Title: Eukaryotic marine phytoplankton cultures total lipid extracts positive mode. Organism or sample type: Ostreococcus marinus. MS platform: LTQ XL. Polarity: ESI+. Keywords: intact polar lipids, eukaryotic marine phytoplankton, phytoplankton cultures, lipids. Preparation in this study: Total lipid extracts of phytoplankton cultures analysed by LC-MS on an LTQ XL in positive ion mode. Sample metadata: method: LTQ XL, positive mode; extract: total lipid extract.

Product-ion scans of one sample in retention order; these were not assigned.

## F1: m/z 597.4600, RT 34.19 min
m/z  Int.
175.1532  7
180.9371  6
201.0831  8
202.9612  6
213.1014  6
243.1785  7
261.2945  7
275.2781  12
285.1140  9
286.1273  7
293.3213  24
309.2863  68
310.2706  60
311.3181  12
312.1939  8
313.3193  100
335.2919  11
336.1806  10
337.3385  57
338.2739  22
339.2728  73
367.4141  40

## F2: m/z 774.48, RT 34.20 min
m/z  Int.
476.2985  6
484.2539  3
494.3791  3
498.4319  3
516.4037  3
571.4414  3
572.6103  4
573.4725  20
574.4253  7
742.4473  100
743.4788  43

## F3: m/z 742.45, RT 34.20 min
m/z  Int.
236.1660  4
249.1339  11
373.2143  4
466.2770  35
467.2943  9
476.3056  69
477.3062  21
484.2575  100
485.2679  21
494.3568  65
495.4329  16
538.4498  3

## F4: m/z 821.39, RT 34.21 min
m/z  Int.
269.2257  4
333.1946  17
334.2202  3
335.3168  5
361.2383  7
619.4052  100
620.4073  48
621.4163  33
757.5712  2
758.5145  4

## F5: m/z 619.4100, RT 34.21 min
m/z  Int.
171.1303  3
185.1451  5
196.9594  4
199.0522  6
201.1564  3
203.1127  10
213.2145  3
223.1237  2
241.1475  11
243.1203  4
259.1125  3
267.1826  3
269.1425  13
279.1077  3
285.0910  2
333.1857  100
335.2749  16
343.1402  4
359.3074  4
361.2442  37
362.2693  3
389.3804  3

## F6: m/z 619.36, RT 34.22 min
m/z  Int.
171.1123  6
173.1783  5
175.0682  4
185.1664  7
187.0909  5
197.0231  4
199.0801  6
201.0396  5
203.1093  10
209.1095  5
211.1756  3
213.2464  4
227.1069  3
241.1897  11
243.2890  6
259.1732  6
269.2492  23
333.2549  100
334.6647  8
335.3453  15
359.1570  9
361.3232  46

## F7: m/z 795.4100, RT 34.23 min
m/z  Int.
309.1859  7
337.2772  3
593.4018  3
595.3637  100
596.3873  3
731.4016  3
732.3937  15
733.5151  10

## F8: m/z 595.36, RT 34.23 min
m/z  Int.
169.1301  4
171.0336  6
173.0717  3
174.9397  3
183.1484  3
197.1466  4
199.1138  5
201.2008  4
211.1700  4
213.0900  4
235.2146  4
241.2071  6
243.0751  6
255.1882  4
269.2165  11
285.2838  14
307.2827  6
309.2926  100
310.2450  5
311.1889  10
335.2582  23
337.2180  48

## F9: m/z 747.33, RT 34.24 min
m/z  Int.
544.5077  3
545.4246  23
546.5698  14
547.4236  100
548.5181  4
714.4044  4
715.6913  3
716.4539  9

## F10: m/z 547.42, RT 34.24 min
m/z  Int.
159.1454  6
161.1085  11
171.0604  4
175.1687  14
189.1469  12
213.1038  6
215.1642  7
217.1609  44
221.1562  10
231.2497  4
235.2337  38
239.1690  22
245.1358  7
249.2216  4
255.2171  8
273.1352  8
285.2203  10
291.2733  27
313.2703  100
314.2060  11
361.2232  5
473.3854  10

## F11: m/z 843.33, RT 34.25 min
m/z  Int.
359.2731  4
385.2980  10
643.3972  100
779.3795  37
780.3903  39
781.3613  23

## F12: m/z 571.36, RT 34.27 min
m/z  Int.
161.0720  4
171.2131  3
185.0611  2
203.0858  2
227.2074  2
241.1255  4
285.2125  34
286.3443  5
311.2885  7
313.2311  100
341.2609  11
